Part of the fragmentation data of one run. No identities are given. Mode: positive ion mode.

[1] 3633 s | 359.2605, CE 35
(213.0312) 1
(251.2761) 14
(253.1869) 3
(269.0732) 2
(279.1303) 2
(291.3509) 2
(301.1203) 1
(310.3149) 2
(317.0362) 1
(317.7452) 2
(323.1925) 8
(324.0227) 3
(341.1971) 100
(351.0255) 2

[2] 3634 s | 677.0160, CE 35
(196.8791) 15
(292.0652) 29
(365.2852) 62
(531.5746) 96
(540.6078) 23
(560.3584) 16
(599.1986) 22
(615.3532) 15
(616.1705) 67
(623.9531) 18
(640.6544) 15
(645.4038) 74
(648.8457) 13
(658.3053) 52
(659.4478) 100

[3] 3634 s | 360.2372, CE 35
(187.1514) 8
(207.0308) 11
(211.1217) 7
(224.7710) 15
(229.2618) 13
(235.2382) 7
(237.1171) 54
(243.7769) 13
(254.9579) 10
(265.1023) 11
(271.1118) 18
(289.3405) 35
(293.2204) 10
(311.2421) 51
(319.2693) 14
(325.1075) 100
(343.2464) 71
(344.8156) 24

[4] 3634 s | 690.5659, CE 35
(346.0330) 11
(419.9072) 14
(445.5394) 12
(450.7295) 18
(487.9167) 12
(533.4370) 11
(560.2185) 20
(600.4504) 28
(605.0838) 44
(628.7031) 13
(632.3891) 59
(648.5499) 20
(654.2833) 43
(655.1269) 18
(662.6970) 11
(672.0742) 67
(672.9707) 53
(675.3290) 100

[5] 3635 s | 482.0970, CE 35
(155.2050) 21
(209.8275) 24
(244.2174) 18
(264.2585) 28
(269.1531) 30
(276.1463) 23
(283.2456) 22
(349.7849) 26
(372.3647) 20
(382.1741) 23
(393.0910) 17
(403.8725) 98
(427.2048) 21
(460.7270) 25
(463.7452) 44
(464.3859) 22
(465.3151) 100
(472.2945) 38

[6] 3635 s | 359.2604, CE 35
(138.9804) 2
(197.1013) 3
(239.2640) 5
(251.2120) 10
(255.0651) 3
(259.0414) 2
(264.9266) 2
(310.3460) 5
(318.0456) 10
(323.2935) 18
(324.0443) 9
(335.6800) 1
(341.1885) 100
(342.1723) 19

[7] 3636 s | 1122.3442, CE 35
(534.1976) 6
(611.0134) 3
(667.1121) 18
(678.3649) 10
(765.9669) 14
(770.1067) 18
(778.0377) 9
(790.1453) 15
(870.2000) 29
(878.1621) 36
(890.2061) 40
(891.2198) 10
(970.0021) 12
(990.1328) 100
(990.9171) 28
(1008.5457) 29
(1090.2764) 8

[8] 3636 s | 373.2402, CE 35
(138.9068) 4
(177.1552) 7
(211.0827) 6
(216.9646) 3
(243.2029) 5
(245.2395) 21
(263.1618) 11
(269.2965) 7
(287.9756) 5
(294.8101) 6
(311.0466) 3
(326.9318) 23
(331.7153) 8
(337.2994) 9
(341.9855) 12
(354.3653) 4
(354.9862) 100
(357.1497) 4

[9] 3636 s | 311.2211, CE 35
(142.9627) 8
(154.1724) 2
(187.0347) 3
(196.8421) 2
(209.1689) 8
(227.0921) 3
(247.1183) 5
(250.2422) 4
(252.1141) 5
(253.2053) 7
(267.0829) 8
(274.8987) 16
(283.3084) 6
(291.2956) 3
(293.1837) 100
(302.2718) 13

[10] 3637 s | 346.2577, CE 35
(184.8949) 15
(201.1387) 14
(235.1923) 26
(251.1766) 19
(253.2699) 9
(278.7661) 20
(283.1902) 11
(286.1397) 13
(289.2947) 10
(297.1521) 29
(299.9760) 19
(304.8552) 20
(309.8227) 13
(310.9164) 27
(314.8510) 17
(328.3188) 98
(329.1509) 100
(337.0555) 27

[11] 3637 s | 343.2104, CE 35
(181.1022) 2
(243.2359) 1
(248.2008) 3
(283.3231) 2
(302.2316) 2
(307.2825) 7
(323.3087) 2
(325.3295) 100
(333.7753) 2

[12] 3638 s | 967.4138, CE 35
(850.7809) 67
(912.2419) 100

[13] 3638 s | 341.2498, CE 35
(121.0266) 3
(161.1659) 3
(165.0559) 2
(179.1615) 2
(190.9181) 2
(205.1671) 5
(209.0723) 2
(217.1309) 2
(239.1545) 2
(247.2689) 7
(253.2450) 2
(257.9215) 2
(267.1971) 4
(287.1026) 2
(295.1437) 2
(297.3364) 5
(299.0509) 2
(323.2368) 100

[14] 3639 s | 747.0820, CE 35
(262.2458) 12
(388.1031) 39
(427.3941) 31
(619.0656) 25
(706.7799) 72
(708.7897) 100
(710.7775) 45
(715.8508) 33
(736.4179) 35

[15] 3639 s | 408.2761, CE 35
(131.0288) 12
(141.1075) 7
(181.0498) 5
(201.1340) 5
(229.1272) 6
(249.2970) 4
(255.1264) 4
(314.3355) 14
(327.2500) 7
(334.1318) 17
(341.1693) 58
(349.0376) 11
(359.3373) 6
(366.9945) 14
(371.8913) 13
(373.2599) 32
(380.2358) 24
(391.2568) 100

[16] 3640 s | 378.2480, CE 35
(118.9984) 23
(144.8412) 21
(157.1062) 26
(161.1519) 18
(181.0721) 14
(191.1339) 20
(195.2458) 55
(199.1505) 36
(215.1042) 42
(221.2111) 45
(239.2705) 27
(289.1004) 59
(307.3695) 21
(319.2928) 14
(342.9171) 22
(347.0020) 66
(359.9500) 24
(360.9518) 100

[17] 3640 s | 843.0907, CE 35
(393.0775) 100
(403.4625) 9
(648.6959) 50
(714.9133) 18
(806.1464) 54
(807.2025) 68
(824.9358) 52

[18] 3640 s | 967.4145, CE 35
(603.2181) 41
(692.8371) 42
(708.4248) 72
(763.0778) 26
(905.7308) 34
(933.9238) 34
(949.0953) 100

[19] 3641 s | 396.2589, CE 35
(147.0041) 18
(150.1506) 8
(151.0511) 6
(187.1366) 12
(214.7724) 15
(274.9307) 5
(310.2186) 11
(313.2316) 11
(320.1913) 10
(351.1543) 6
(355.1978) 12
(365.1950) 8
(372.9556) 26
(378.4052) 100
(379.3452) 23
(386.6773) 82

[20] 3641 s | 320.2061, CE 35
(120.9513) 31
(136.9926) 23
(184.9525) 36
(197.0979) 20
(203.0859) 23
(205.1920) 57
(209.0409) 11
(235.2291) 10
(246.1716) 7
(267.2161) 9
(271.0932) 69
(271.9453) 14
(274.3174) 17
(278.9827) 16
(285.2088) 32
(296.9218) 7
(301.9763) 36
(302.9476) 100

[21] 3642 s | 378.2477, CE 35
(144.9477) 18
(157.1041) 20
(178.8967) 16
(183.0261) 12
(184.8413) 18
(189.1023) 11
(221.2534) 14
(261.8751) 10
(288.8054) 23
(291.2846) 17
(293.0405) 10
(307.2698) 30
(341.1458) 23
(342.1949) 35
(342.9881) 61
(360.1338) 69
(360.9901) 100
(366.3410) 34

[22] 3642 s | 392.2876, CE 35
(134.9602) 16
(148.9492) 94
(149.9826) 43
(166.9413) 53
(168.0280) 11
(184.9259) 15
(235.0704) 10
(260.8146) 14
(261.8128) 12
(279.0649) 53
(279.9968) 100
(311.2784) 14
(343.2120) 57
(354.1997) 13
(356.7525) 43
(374.0402) 81
(375.0634) 51
(387.0603) 25

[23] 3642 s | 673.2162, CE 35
(279.7294) 18
(410.9903) 18
(424.4505) 22
(456.9655) 37
(489.2699) 12
(525.2762) 14
(558.4713) 28
(585.4078) 27
(606.5143) 8
(609.0773) 9
(620.4092) 12
(629.5688) 45
(644.8533) 100
(646.9228) 37
(649.5577) 52
(654.5684) 68
(655.3809) 92
(665.8944) 51

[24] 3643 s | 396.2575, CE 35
(133.1001) 3
(196.1347) 3
(201.1333) 2
(253.2302) 4
(263.0805) 6
(264.1667) 2
(277.9142) 7
(282.3416) 8
(295.1843) 9
(296.8854) 1
(322.8380) 24
(337.2030) 8
(355.9045) 6
(378.2711) 100

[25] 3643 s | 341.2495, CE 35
(154.0141) 7
(169.1682) 1
(175.2196) 1
(177.1809) 2
(189.0355) 2
(200.9638) 3
(207.0191) 2
(211.1342) 3
(215.2713) 7
(221.0787) 2
(228.7549) 2
(249.1615) 3
(252.9996) 1
(265.9104) 4
(295.2255) 4
(296.9843) 1
(305.1771) 5
(323.2845) 100

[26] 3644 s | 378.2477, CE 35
(156.9937) 9
(161.1824) 12
(183.1999) 9
(186.8701) 5
(197.1454) 8
(203.1646) 11
(271.2930) 8
(275.1761) 5
(282.2532) 15
(284.8363) 6
(289.0361) 43
(308.3588) 6
(320.0651) 10
(342.9566) 76
(359.9070) 100
(360.8964) 98
(363.3133) 9
(366.1640) 6

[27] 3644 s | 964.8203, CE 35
(670.7031) 14
(753.5724) 100
(862.5245) 89
(894.6743) 49
(904.8824) 20

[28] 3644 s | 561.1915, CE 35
(281.3392) 11
(291.2756) 23
(373.2403) 83
(375.1971) 76
(391.1603) 6
(472.9989) 18
(517.2175) 10
(520.4511) 53
(525.3206) 100
(525.9867) 35
(528.2706) 16
(530.9836) 43
(543.9425) 32

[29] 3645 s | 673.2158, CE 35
(437.7072) 17
(445.1365) 20
(453.3932) 21
(484.9769) 8
(541.1499) 34
(599.7009) 15
(614.4990) 50
(635.0235) 62
(637.0489) 34
(640.1472) 56
(645.3120) 16
(653.0272) 6
(655.2172) 100
(663.9382) 46

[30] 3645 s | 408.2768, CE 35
(159.0817) 12
(166.8647) 15
(255.1327) 25
(265.0892) 22
(269.2134) 28
(300.7339) 9
(318.9800) 16
(337.1930) 43
(339.1155) 12
(341.1911) 18
(355.0187) 29
(359.2571) 13
(362.3007) 9
(363.3256) 12
(373.3903) 17
(390.2732) 100
(391.2030) 89
(399.2753) 31

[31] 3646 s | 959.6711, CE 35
(575.1362) 13
(601.2476) 10
(740.3381) 47
(775.7544) 69
(784.6860) 24
(874.1600) 80
(886.8651) 59
(897.0277) 94
(899.3199) 36
(904.4534) 72
(913.2346) 24
(942.0978) 100

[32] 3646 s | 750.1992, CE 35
(550.4011) 36
(614.9677) 13
(624.8372) 51
(630.6033) 34
(668.1046) 18
(714.8782) 52
(726.9149) 17
(730.3864) 100
(732.0051) 11

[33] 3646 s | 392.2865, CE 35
(149.1260) 13
(166.8789) 59
(177.9374) 23
(210.9745) 17
(261.7422) 18
(276.2736) 29
(278.8883) 72
(280.0546) 59
(327.1767) 14
(330.1712) 28
(332.3826) 28
(343.0429) 31
(347.3503) 26
(352.2969) 23
(356.1580) 53
(357.2381) 75
(361.3103) 11
(374.6815) 100

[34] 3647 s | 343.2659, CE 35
(108.8718) 2
(176.9150) 2
(203.0333) 3
(212.9804) 1
(229.0243) 1
(230.9500) 1
(253.1636) 1
(266.9699) 2
(297.1241) 4
(298.2570) 2
(301.0573) 1
(307.1425) 3
(308.0519) 4
(325.2838) 100
(326.1704) 3
(334.4047) 1

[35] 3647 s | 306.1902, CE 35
(110.9457) 34
(112.9958) 35
(143.0750) 8
(171.1188) 9
(254.9853) 51
(257.2564) 36
(267.8552) 14
(270.1573) 30
(271.1230) 31
(274.8884) 3
(288.0767) 53
(289.0987) 100

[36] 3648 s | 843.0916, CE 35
(348.4266) 32
(439.2573) 16
(563.7169) 55
(744.4012) 56
(763.6164) 42
(801.6373) 88
(807.4929) 70
(825.1371) 100
(825.7836) 90

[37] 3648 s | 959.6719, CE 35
(488.4208) 100
(589.3985) 25
(915.3655) 38

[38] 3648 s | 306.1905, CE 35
(99.0721) 26
(101.1061) 17
(110.9483) 18
(137.0518) 22
(149.1057) 24
(154.9953) 25
(166.9169) 69
(171.1867) 13
(171.9980) 51
(228.8531) 55
(234.9841) 26
(241.2184) 100
(256.9996) 41
(264.9832) 93
(289.0720) 72

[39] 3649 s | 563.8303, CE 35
(310.0478) 25
(446.1355) 46
(478.5277) 65
(508.1387) 100

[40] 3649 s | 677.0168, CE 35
(293.1052) 18
(338.7676) 17
(418.1221) 10
(458.8315) 63
(528.8746) 26
(547.4437) 11
(634.8679) 6
(656.2755) 72
(657.2073) 23
(658.3221) 100
(659.5204) 15

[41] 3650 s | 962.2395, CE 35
(925.9387) 100
(930.5198) 33

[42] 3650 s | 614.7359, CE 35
(345.1558) 48
(388.0493) 69
(429.3311) 25
(458.4246) 30
(461.1274) 49
(499.0978) 64
(501.8156) 12
(509.8845) 39
(516.4976) 100
(522.3513) 44
(531.1981) 20
(543.2116) 67
(560.3521) 61
(566.9590) 54
(567.9421) 67
(570.9451) 30
(578.8626) 39
(587.0579) 35

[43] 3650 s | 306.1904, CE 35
(101.1058) 38
(110.9176) 20
(120.8421) 4
(159.0944) 6
(164.1110) 8
(197.0600) 15
(235.1662) 6
(239.2686) 12
(253.1682) 11
(255.2307) 7
(257.0175) 16
(264.0104) 20
(265.0032) 24
(269.7574) 51
(274.7981) 13
(285.7019) 15
(288.2132) 100
(289.1188) 37

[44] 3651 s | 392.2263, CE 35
(127.1296) 34
(146.9237) 52
(148.8815) 65
(149.9435) 86
(150.8656) 18
(156.8616) 14
(167.0139) 100
(220.9448) 48
(227.1053) 24
(251.1645) 21
(257.9156) 24
(262.2276) 28
(268.8865) 13
(280.3212) 60
(309.1104) 34
(343.2780) 52
(346.1871) 33
(375.1735) 65

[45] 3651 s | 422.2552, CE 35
(153.0443) 29
(218.0983) 8
(227.2607) 11
(243.2254) 23
(261.2794) 10
(275.2774) 8
(325.2300) 21
(337.3265) 16
(355.2077) 23
(357.1728) 12
(372.7427) 7
(376.7278) 10
(381.1078) 11
(386.3146) 36
(387.2139) 15
(391.1798) 58
(404.1587) 100
(405.0459) 48

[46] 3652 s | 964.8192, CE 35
(296.1871) 31
(769.1635) 15
(897.1539) 100
(953.1497) 75

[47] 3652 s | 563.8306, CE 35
(270.9093) 47
(393.9285) 52
(432.4971) 6
(476.2405) 46
(520.0694) 10
(527.0703) 28
(528.4893) 15
(534.3945) 42
(537.5891) 41
(545.1945) 100
(546.2465) 73
(547.2953) 18
(548.5720) 17
(550.2795) 42
(554.9049) 45
(555.9393) 84

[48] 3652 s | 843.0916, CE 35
(233.7440) 50
(385.4581) 76
(741.0413) 44
(806.1305) 96
(824.0613) 46
(825.1065) 100

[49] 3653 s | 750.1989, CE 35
(252.7377) 34
(658.8038) 60
(724.1749) 42
(727.1525) 56
(731.7614) 100
(741.4028) 64
(747.7155) 17

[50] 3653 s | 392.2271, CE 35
(122.9353) 11
(149.0254) 75
(149.9827) 19
(156.9084) 11
(168.0240) 15
(178.8264) 13
(191.8562) 12
(240.8305) 12
(278.9953) 44
(280.1557) 64
(291.7840) 13
(307.2441) 15
(343.1413) 20
(350.9266) 11
(356.9513) 27
(369.0878) 11
(374.2353) 100
(375.3172) 25

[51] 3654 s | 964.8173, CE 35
(256.2692) 9
(345.2142) 13
(754.4550) 100
(808.2097) 45
(828.2667) 39
(856.8613) 35

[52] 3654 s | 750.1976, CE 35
(243.2277) 90
(388.7368) 97
(449.2413) 35
(612.1958) 85
(636.2490) 52
(643.6945) 22
(709.1155) 85
(731.1699) 21
(732.1348) 100

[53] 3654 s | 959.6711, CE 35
(283.7831) 53
(695.1470) 9
(815.3847) 100
(913.2484) 14
(921.2677) 15
(947.4380) 43

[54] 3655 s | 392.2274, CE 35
(122.9971) 22
(149.0105) 67
(149.9614) 77
(167.0021) 69
(167.9279) 43
(195.2319) 14
(197.0839) 16
(210.9882) 12
(234.1952) 26
(279.0890) 44
(280.0149) 100
(310.7949) 15
(320.3932) 14
(343.1324) 50
(350.8410) 13
(356.9111) 79
(374.0136) 60
(374.9936) 80

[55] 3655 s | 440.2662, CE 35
(189.1820) 14
(217.2423) 16
(322.0555) 100
(399.3498) 18
(405.2240) 15

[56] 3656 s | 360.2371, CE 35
(151.1194) 12
(207.0322) 15
(208.7755) 12
(211.2333) 13
(237.1618) 18
(245.9148) 12
(249.1548) 20
(265.1186) 20
(271.2219) 28
(289.3216) 100
(295.3176) 12
(299.1075) 14
(314.2499) 16
(318.8716) 21
(325.1996) 30
(342.2043) 77
(343.1017) 43
(351.7645) 20

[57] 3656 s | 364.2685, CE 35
(127.0299) 9
(135.0511) 11
(141.0817) 14
(151.1502) 10
(171.1862) 15
(227.2474) 15
(241.2518) 6
(250.9789) 16
(271.0563) 6
(301.3060) 6
(311.1660) 6
(312.9550) 18
(320.1454) 18
(328.8317) 46
(333.0526) 20
(346.1390) 100
(346.9873) 53
(349.2883) 6

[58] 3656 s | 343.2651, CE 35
(131.1642) 3
(139.1251) 2
(154.8888) 2
(160.9969) 3
(227.0054) 3
(268.9204) 2
(297.1347) 5
(308.1813) 1
(325.3382) 100
(326.3009) 4

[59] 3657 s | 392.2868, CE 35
(114.9016) 20
(125.0742) 16
(133.0297) 12
(149.0026) 100
(150.0728) 27
(151.0084) 14
(167.1613) 13
(232.9271) 24
(249.0469) 18
(278.2839) 11
(280.0016) 65
(295.3343) 25
(321.2343) 30
(343.0745) 23
(350.8401) 13
(357.3959) 18
(374.0231) 19
(374.9623) 83

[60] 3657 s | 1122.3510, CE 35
(653.8708) 3
(655.4282) 4
(678.2050) 11
(757.9047) 6
(778.1707) 5
(790.0320) 2
(877.8352) 2
(889.9678) 35
(891.3417) 7
(990.1592) 100
(991.0239) 15
(1067.5482) 9

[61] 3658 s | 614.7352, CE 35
(355.0801) 8
(401.2040) 17
(489.1114) 12
(490.2500) 10
(511.0856) 8
(513.7349) 7
(517.3702) 6
(525.4902) 11
(547.2040) 12
(555.9791) 7
(568.2329) 28
(569.5818) 17
(578.4679) 100
(584.3967) 20
(596.4633) 99
(612.9603) 15

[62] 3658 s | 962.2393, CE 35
(788.5391) 28
(840.7045) 40
(903.1630) 54
(936.9760) 100

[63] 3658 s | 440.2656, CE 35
(165.0893) 32
(178.9145) 15
(190.1583) 30
(299.2870) 17
(333.4095) 31
(335.7892) 19
(348.2737) 27
(366.3455) 32
(370.4051) 15
(377.2817) 50
(387.2222) 45
(391.3975) 59
(394.2642) 20
(398.0554) 23
(403.9744) 61
(405.2145) 65
(408.9093) 30
(421.6563) 100

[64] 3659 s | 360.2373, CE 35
(113.0358) 12
(119.1291) 8
(148.9880) 12
(161.0692) 26
(167.1361) 30
(169.0930) 8
(223.2676) 13
(235.0294) 13
(253.2763) 8
(289.3500) 89
(299.9299) 11
(307.2296) 29
(311.2458) 22
(315.1013) 7
(324.7144) 100
(342.0150) 52
(342.7435) 53
(343.3445) 48

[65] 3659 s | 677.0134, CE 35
(340.1615) 22
(441.5125) 18
(597.7354) 72
(631.6887) 26
(641.3919) 52
(659.3724) 100

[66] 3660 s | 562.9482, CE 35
(184.2131) 28
(255.1561) 39
(279.3157) 15
(427.0638) 42
(447.2868) 23
(477.8606) 77
(478.8706) 23
(487.1099) 48
(489.3624) 11
(495.2350) 53
(508.8875) 29
(516.7219) 15
(527.2413) 57
(531.0462) 44
(544.4254) 97
(545.1458) 100
(546.0825) 74

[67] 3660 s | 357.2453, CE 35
(175.0032) 2
(183.1460) 1
(241.1726) 1
(269.2071) 2
(297.2612) 1
(311.2152) 1
(315.3821) 3
(316.0723) 4
(321.3300) 10
(329.0203) 3
(333.9072) 2
(339.2954) 100
(340.1825) 2

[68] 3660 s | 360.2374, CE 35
(209.2170) 13
(221.1281) 23
(237.2784) 38
(249.2231) 24
(251.2407) 26
(253.2413) 14
(255.9067) 14
(271.2886) 40
(275.3138) 16
(289.1003) 26
(297.1654) 41
(311.0881) 26
(324.6808) 79
(329.0760) 28
(340.2951) 22
(341.3397) 35
(342.2458) 100
(343.0318) 96

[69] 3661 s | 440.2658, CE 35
(197.1424) 23
(201.2121) 7
(255.3074) 44
(394.4108) 17
(399.1046) 100
(413.7337) 17
(421.0554) 13
(422.0331) 96
(422.8416) 8
(430.8321) 58

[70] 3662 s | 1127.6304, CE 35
(320.2536) 62
(416.7833) 100
(1071.0940) 34

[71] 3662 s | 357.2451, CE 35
(197.2364) 7
(202.0489) 1
(224.9768) 2
(241.0058) 4
(244.7349) 1
(269.2299) 5
(283.2627) 3
(303.2039) 6
(311.0848) 1
(313.0966) 4
(313.8614) 4
(315.9501) 12
(321.2692) 3
(339.2105) 100
(340.0686) 5

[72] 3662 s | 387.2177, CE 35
(119.0143) 6
(120.9603) 9
(171.0987) 28
(225.0259) 4
(253.3007) 95
(275.2180) 11
(308.0005) 14
(316.8398) 20
(333.2785) 22
(338.0959) 28
(340.8386) 11
(346.1259) 13
(351.2113) 22
(369.3186) 100
(370.1921) 32
(372.2939) 27

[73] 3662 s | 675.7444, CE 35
(397.3502) 54
(474.9819) 92
(500.5914) 100
(616.9674) 67
(631.5620) 48
(639.1037) 80
(657.3173) 58
(658.2881) 30

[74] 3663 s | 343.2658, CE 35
(133.0060) 1
(212.9344) 1
(227.0402) 1
(236.9398) 2
(241.1371) 1
(247.2760) 2
(267.1963) 2
(307.3000) 3
(325.2686) 100

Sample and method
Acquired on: LTQ-FT (Thermo Fisher Scientific)
Run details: a blank or control run
Data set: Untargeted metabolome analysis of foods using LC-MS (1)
